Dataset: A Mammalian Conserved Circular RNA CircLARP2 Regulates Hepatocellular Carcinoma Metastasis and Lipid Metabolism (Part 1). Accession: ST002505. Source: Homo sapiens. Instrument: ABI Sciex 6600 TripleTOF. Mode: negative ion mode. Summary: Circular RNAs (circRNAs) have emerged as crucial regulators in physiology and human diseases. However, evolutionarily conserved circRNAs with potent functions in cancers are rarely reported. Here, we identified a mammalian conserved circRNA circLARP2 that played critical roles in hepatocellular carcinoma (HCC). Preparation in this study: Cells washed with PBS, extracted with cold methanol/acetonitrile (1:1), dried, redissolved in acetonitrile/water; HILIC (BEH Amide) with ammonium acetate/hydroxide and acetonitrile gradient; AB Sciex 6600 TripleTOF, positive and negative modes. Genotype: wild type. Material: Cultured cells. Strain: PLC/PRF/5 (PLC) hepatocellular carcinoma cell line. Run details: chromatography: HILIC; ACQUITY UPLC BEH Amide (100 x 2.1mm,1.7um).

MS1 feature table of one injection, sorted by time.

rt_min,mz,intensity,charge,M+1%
12.09,1105.737,4.1e5,2,106
12.09,626.530,2.9e5,-,-
12.09,1289.850,2.9e5,1,80
12.09,1449.848,2.9e5,1,81
12.09,1489.510,2.3e5,1,137
12.09,653.550,2.2e5,-,-
12.09,906.636,1.9e5,-,-
12.09,1501.411,1.8e5,-,-
12.09,1593.206,1.7e5,-,-
12.09,1482.093,1.4e5,-,-
12.11,1467.417,8.6e5,1,58
12.11,1425.391,1.7e5,-,-
12.11,862.560,1.6e5,-,-
12.11,918.664,1.5e5,-,-
12.11,1492.533,1.4e5,-,-
12.11,1371.834,1.3e5,-,-
12.11,679.567,9.5e4,-,-
12.12,761.581,9.7e5,1,50
12.12,1534.903,8.5e5,1,95
12.12,1628.968,7.8e5,1,85
12.12,1552.218,2.6e5,1,82
12.12,265.149,2.4e5,-,-
12.12,311.021,2.2e5,-,-
12.12,401.079,2.0e5,-,-
12.12,325.185,1.5e5,-,-
12.12,221.155,1.3e5,-,-
12.12,311.170,1.3e5,-,-
12.12,686.503,1.2e5,-,-
12.12,821.552,1.0e5,-,-
12.14,231.932,8.7e5,-,-
12.14,956.707,6.9e5,1,70
12.14,910.659,4.9e5,-,-
12.14,869.650,4.8e5,1,45
12.14,1543.218,4.4e5,1,92
12.14,1070.699,2.3e5,1,64
12.14,1423.832,2.2e5,1,53
12.14,1155.791,2.0e5,-,-
12.14,1365.373,2.0e5,2,140
12.14,888.578,1.9e5,-,-
12.14,923.653,1.4e5,-,-
12.14,766.541,1.1e5,-,-
12.14,799.604,1.1e5,-,-
12.16,1034.739,1.0e6,1,68
12.16,1309.841,6.8e5,1,72
12.16,730.579,5.9e5,1,45
12.16,988.734,3.8e5,1,63
12.16,920.647,3.5e5,1,52
12.16,1279.829,2.4e5,1,83
12.16,926.614,1.6e5,1,79
12.16,900.592,1.6e5,-,-
12.16,1518.181,1.3e5,-,-
12.16,695.527,1.1e5,-,-
12.16,730.543,9.8e4,-,-
12.18,1331.822,7.7e5,1,72
12.18,858.586,3.1e5,-,-
12.18,1161.741,2.6e5,1,76
12.18,669.513,2.5e5,-,-
12.18,1642.320,1.7e5,1,101
12.18,717.530,1.6e5,-,-
12.18,1569.229,1.6e5,1,58
12.18,847.569,1.5e5,-,-
12.18,1102.728,1.2e5,-,-
12.18,220.147,9.9e4,-,-
12.19,976.697,4.9e5,1,58
12.19,979.640,3.4e5,1,64
12.19,973.623,2.5e5,1,58
12.19,1008.724,2.4e5,1,69
12.19,782.611,2.1e5,-,-
12.19,1399.805,1.3e5,-,-
12.21,890.642,4.4e5,-,-
12.21,780.638,4.3e5,1,49
12.21,1615.276,3.8e5,1,82
12.21,787.602,3.1e5,-,-
12.21,808.551,2.2e5,1,54
12.21,930.692,1.7e5,-,-
12.21,815.667,1.4e5,-,-
12.21,1614.241,9.6e4,-,-
12.21,1041.607,9.5e4,-,-
12.21,1015.566,9.3e4,-,-
12.23,940.630,2.4e5,1,67
12.23,849.675,2.0e5,1,47
12.23,812.619,1.7e5,-,-
12.23,1542.188,1.5e5,-,-
12.23,1683.264,1.2e5,1,115
12.23,1562.213,1.1e5,1,124
12.23,1016.729,9.3e4,-,-
12.25,806.586,5.9e5,1,39
12.25,757.627,5.7e5,1,45
12.25,952.589,5.5e5,1,46
12.25,946.575,3.8e5,1,39
12.25,1588.232,3.7e5,1,107
12.25,910.615,2.0e5,-,-
12.25,936.674,1.9e5,-,-
12.25,1656.222,1.5e5,1,88
12.25,1619.251,1.4e5,-,-
12.25,943.678,1.2e5,1,79
12.25,789.589,1.2e5,-,-
12.25,1078.714,1.2e5,-,-
12.26,866.630,9.4e5,1,54
12.26,732.557,5.7e5,1,45
12.26,828.593,4.1e5,1,69
12.26,1014.562,1.5e5,-,-
12.26,1020.578,1.5e5,-,-
12.26,874.573,1.5e5,-,-
12.26,817.042,1.3e5,1,60
12.26,1574.195,1.2e5,1,132
12.26,854.629,1.0e5,-,-
12.28,1287.796,7.6e5,1,67
12.28,766.579,4.7e5,1,49
12.28,914.614,4.1e5,1,52
12.28,786.605,3.4e5,-,-
12.28,694.602,3.3e5,1,50
12.28,864.576,1.8e5,1,53
12.28,1564.233,1.8e5,1,102
12.28,1166.782,1.7e5,-,-
12.28,1209.783,1.7e5,1,80
12.28,938.554,1.2e5,-,-
12.28,1355.780,1.2e5,1,85
12.28,901.588,1.1e5,-,-
12.28,797.658,1.1e5,1,69
12.28,982.601,1.1e5,-,-
12.30,857.679,9.7e5,1,54
12.30,870.566,6.4e5,1,56
12.30,846.567,2.5e5,1,59
12.30,248.961,1.3e5,-,-
12.30,1550.191,1.2e5,1,115
12.30,777.552,1.2e5,-,-
12.30,809.657,9.8e4,-,-
12.30,876.577,9.4e4,-,-
12.31,860.602,1.1e6,1,49
12.31,869.681,8.0e5,1,62
12.31,780.586,6.3e5,-,-
12.31,624.560,2.7e5,-,-
12.31,928.589,2.5e5,1,59
12.31,668.586,2.0e5,1,54
12.31,1261.779,1.9e5,-,-
12.31,937.674,1.6e5,1,50
12.31,922.573,1.3e5,-,-
12.31,882.522,1.3e5,-,-
12.31,932.538,1.0e5,-,-
12.33,1147.787,8.6e5,1,65
12.33,820.551,7.2e5,1,49
12.33,782.575,3.4e5,-,-
12.33,566.554,2.9e5,1,47
12.33,602.531,2.3e5,1,39
12.33,1120.683,2.3e5,1,56
12.33,642.586,1.8e5,1,52
12.33,856.609,1.6e5,-,-
12.33,888.536,1.6e5,1,58
12.33,678.559,1.3e5,1,48
12.33,705.580,1.2e5,-,-
12.33,925.667,1.2e5,-,-
12.33,1540.229,1.1e5,-,-
12.33,232.932,1.0e5,-,-
12.35,688.591,1.2e6,1,44
12.35,626.549,3.9e5,1,45
12.35,599.531,3.2e5,1,48
12.35,629.550,2.4e5,-,-
12.35,677.547,2.0e5,-,-
12.35,563.554,1.6e5,-,-
12.35,653.586,9.7e4,-,-
12.37,1308.741,4.3e5,1,80
12.37,898.657,3.2e5,-,-
12.37,638.575,2.8e5,1,54
12.37,395.391,2.4e5,-,-
12.37,1330.728,1.8e5,1,90
12.37,1567.246,1.2e5,-,-
12.39,1314.757,7.5e5,1,78
12.39,1262.736,3.9e5,1,75
12.39,1196.777,3.7e5,1,38
12.39,1200.764,3.4e5,1,82
12.39,662.612,2.6e5,1,55
12.39,311.021,1.6e5,-,-
12.39,1382.746,1.3e5,1,66
12.39,1231.687,1.0e5,-,-
12.39,776.605,1.0e5,-,-
12.39,580.533,9.6e4,-,-
12.40,725.608,2.2e5,-,-
12.40,1376.722,1.2e5,1,94
12.42,1468.932,6.4e5,1,82
12.42,872.581,5.8e5,1,51
12.42,1480.929,5.5e5,1,84
12.42,828.658,2.6e5,-,-
12.42,698.589,1.5e5,-,-
12.42,762.568,1.4e5,-,-
12.42,1578.219,1.3e5,1,108
12.42,1032.723,1.2e5,1,78
12.42,377.274,1.0e5,-,-
12.44,843.628,5.4e5,-,-
12.44,1236.735,2.7e5,1,78
12.44,1592.259,2.0e5,1,83
12.44,699.593,1.7e5,-,-
12.44,221.155,1.1e5,-,-
12.45,682.601,9.2e5,1,42
12.45,838.561,7.9e5,1,55
12.45,1142.739,5.6e5,1,68
12.45,808.601,3.2e5,1,45
12.45,820.592,3.1e5,1,54
12.45,948.589,2.5e5,1,52
12.45,636.597,2.2e5,1,54
12.45,1174.746,2.0e5,1,67
12.45,802.644,2.0e5,-,-
12.45,1007.711,1.2e5,-,-
12.45,1544.199,1.2e5,1,146
12.45,1304.712,1.1e5,1,90
12.45,818.199,1.0e5,-,-
12.45,941.571,9.9e4,-,-
12.45,934.545,9.7e4,-,-
12.45,750.589,9.3e4,-,-
12.47,954.606,4.9e5,1,49
12.47,1288.739,4.0e5,1,62
12.47,1383.874,2.8e5,1,71
12.47,906.549,2.2e5,1,53
12.47,256.956,1.8e5,-,-
12.47,1282.725,1.7e5,1,71
12.47,1210.724,1.4e5,-,-
12.47,230.956,1.1e5,-,-
12.47,656.585,1.1e5,-,-
12.47,1016.578,1.1e5,1,56
12.49,650.575,6.5e5,1,51
12.49,1204.798,3.8e5,1,56
12.49,1265.849,3.3e5,1,69
12.49,962.646,1.8e5,1,60
12.49,936.632,1.7e5,-,-
12.49,904.647,1.6e5,-,-
12.49,692.547,1.3e5,-,-
12.49,876.590,1.1e5,1,58
12.49,604.570,1.1e5,-,-
12.49,1184.795,9.4e4,-,-
12.51,960.673,6.6e5,1,71
12.51,242.944,4.2e5,-,-
12.51,614.531,2.9e5,1,37
12.51,578.554,2.8e5,1,44
12.51,248.961,2.7e5,-,-
12.51,945.647,2.3e5,1,59
12.51,1277.852,2.1e5,-,-
12.51,919.631,2.0e5,-,-
12.51,641.549,2.0e5,-,-
12.51,310.932,1.9e5,-,-
12.51,672.573,1.4e5,1,37
12.51,1022.594,1.3e5,1,47
12.51,1476.178,1.3e5,1,98
12.51,640.547,1.2e5,-,-
12.51,378.919,1.1e5,-,-
12.51,902.598,1.1e5,1,67
12.51,1052.750,1.0e5,1,75
12.52,529.464,5.5e5,1,46
12.52,934.658,2.3e5,1,49
12.52,832.507,2.1e5,1,59
12.52,304.915,1.7e5,-,-
12.52,1357.862,1.6e5,1,90
12.52,760.510,1.5e5,-,-
12.52,838.636,1.3e5,1,66
12.52,1004.728,1.2e5,-,-
12.52,900.492,1.1e5,1,60
12.52,316.949,9.3e4,-,-
12.54,838.522,3.6e5,1,41
12.54,918.625,1.5e5,-,-
12.54,852.577,1.4e5,1,55
12.54,1570.182,1.3e5,1,106
12.54,906.509,1.1e5,-,-
12.54,664.592,1.1e5,-,-
12.56,784.589,1.1e6,1,51
12.56,830.633,1.0e6,1,44
12.56,794.655,8.5e5,1,50
12.56,822.566,6.2e5,1,53
12.56,1432.116,4.8e5,1,77
12.56,826.563,4.1e5,1,51
12.56,786.523,4.0e5,1,63
12.56,612.559,4.0e5,1,37
12.56,1502.196,3.8e5,1,68
12.56,912.632,3.6e5,-,-
12.56,908.647,3.5e5,1,59
12.56,932.525,3.3e5,1,47
12.56,834.608,3.2e5,-,-
12.56,784.627,3.1e5,1,39
12.56,1395.879,2.0e5,1,99
12.56,1454.098,1.8e5,1,90
12.56,994.496,1.6e5,-,-
12.56,890.550,1.3e5,-,-
12.56,910.531,1.2e5,-,-
12.56,980.623,1.1e5,-,-
12.56,690.606,1.1e5,-,-
12.56,884.536,1.0e5,-,-
12.56,1000.513,9.7e4,-,-
12.58,1480.932,7.1e5,1,85
12.58,826.681,6.8e5,1,56
12.58,870.659,4.6e5,1,49
12.58,926.509,4.0e5,1,56
12.58,822.605,2.9e5,1,58
12.58,1524.223,2.9e5,1,113
12.58,1556.247,2.5e5,1,110
12.58,813.541,2.5e5,-,-
12.58,1488.143,2.4e5,1,87
12.58,842.546,2.2e5,1,66
12.58,940.674,1.8e5,1,83
12.58,1507.132,1.0e5,-,-
12.58,854.508,1.0e5,-,-
12.58,880.516,9.6e4,1,68
12.59,858.522,1.2e6,1,47
12.59,1480.114,6.9e5,1,87
12.59,1484.146,2.8e5,1,96
12.59,1528.214,2.7e5,1,114
12.59,846.567,2.5e5,1,45
12.59,812.522,2.4e5,-,-
12.59,666.563,2.3e5,-,-
12.59,863.659,2.3e5,1,72
12.59,1508.145,2.1e5,1,82
12.59,1548.101,2.0e5,-,-
12.59,693.582,1.5e5,-,-
12.59,673.484,1.1e5,-,-
12.59,889.675,1.0e5,-,-
12.59,1542.082,9.3e4,1,96
12.61,845.684,6.8e5,-,-
12.61,281.249,2.0e5,-,-
12.61,729.209,1.9e5,-,-
12.61,988.704,1.7e5,1,81
12.61,667.566,1.6e5,-,-
12.61,630.586,1.4e5,-,-
12.63,676.591,1.1e6,1,52
12.63,814.644,1.0e6,1,47
12.63,846.679,9.1e5,1,43
12.63,1006.700,7.2e5,1,55
12.63,1769.283,2.7e5,-,-
12.63,1033.720,2.6e5,-,-
12.63,768.638,2.2e5,1,58
12.63,1152.705,2.0e5,-,-
12.63,1146.688,1.9e5,-,-
12.65,1369.863,7.4e5,1,77
12.65,1609.229,4.2e5,1,86
12.65,1038.711,2.6e5,1,42
12.65,1100.686,2.1e5,-,-
12.66,806.633,7.2e5,1,55
12.66,650.575,2.5e5,-,-
12.66,1277.850,2.2e5,-,-
12.66,1323.856,2.0e5,-,-
12.66,820.668,1.7e5,-,-
12.66,1055.624,1.6e5,-,-
12.66,1516.227,9.4e4,-,-
12.68,705.566,4.8e5,-,-
12.68,906.660,1.5e5,-,-
12.68,1660.342,1.3e5,-,-
12.69,987.636,9.0e5,-,-
12.69,834.626,8.8e5,1,52
12.69,857.245,6.6e5,1,58
12.69,1670.859,4.5e5,1,74
12.69,613.506,3.7e5,-,-
12.69,1751.388,3.1e5,-,-
12.69,1002.600,1.6e5,-,-
12.71,798.609,4.1e5,1,48
12.71,799.604,1.7e5,-,-
12.73,858.138,1.2e6,1,54
12.73,1738.345,8.4e5,1,82
12.73,857.196,7.0e5,1,55
12.73,849.651,4.7e5,-,-
12.73,941.639,3.1e5,-,-
12.73,1701.339,2.5e5,-,-
12.73,1658.344,2.4e5,-,-
12.73,701.535,1.3e5,-,-
12.74,988.640,5.1e5,-,-
12.74,1426.187,2.9e5,1,127
12.74,1699.336,2.4e5,-,-
12.74,972.665,1.5e5,-,-
12.76,1675.328,3.9e5,-,-
12.76,1452.203,3.6e5,1,73
12.76,827.640,2.7e5,-,-
12.76,680.622,2.7e5,-,-
12.76,856.647,1.8e5,-,-
12.76,794.654,1.5e5,-,-
12.78,1712.329,5.0e5,1,100
12.78,1567.257,4.9e5,1,83
12.78,1058.699,3.2e5,1,70
12.78,726.628,3.2e5,1,49
12.78,1777.379,1.8e5,-,-
12.78,1515.226,1.3e5,-,-
12.79,800.620,6.7e5,1,53
12.79,732.585,3.8e5,-,-
12.79,832.099,3.6e5,-,-
12.79,1686.310,2.3e5,1,116
12.79,1517.238,2.0e5,-,-
12.79,833.113,1.7e5,-,-
12.79,962.689,1.5e5,1,78
12.81,639.522,8.3e5,1,55
12.81,821.635,6.5e5,1,44
12.81,848.654,5.2e5,-,-
12.81,936.674,4.8e5,1,56
12.81,822.567,4.5e5,1,44
12.81,1042.745,2.1e5,1,100
12.81,945.644,1.6e5,-,-
12.81,1649.313,1.5e5,-,-
12.81,1742.316,1.3e5,-,-
12.81,217.743,1.1e5,-,-
12.81,700.612,1.0e5,-,-
12.81,843.669,1.0e5,-,-
12.83,1154.782,8.1e5,1,55
12.83,961.621,6.7e5,1,52
12.83,870.625,6.2e5,1,65
12.83,826.636,4.2e5,-,-
12.83,816.592,3.3e5,-,-
12.83,850.611,9.5e4,-,-
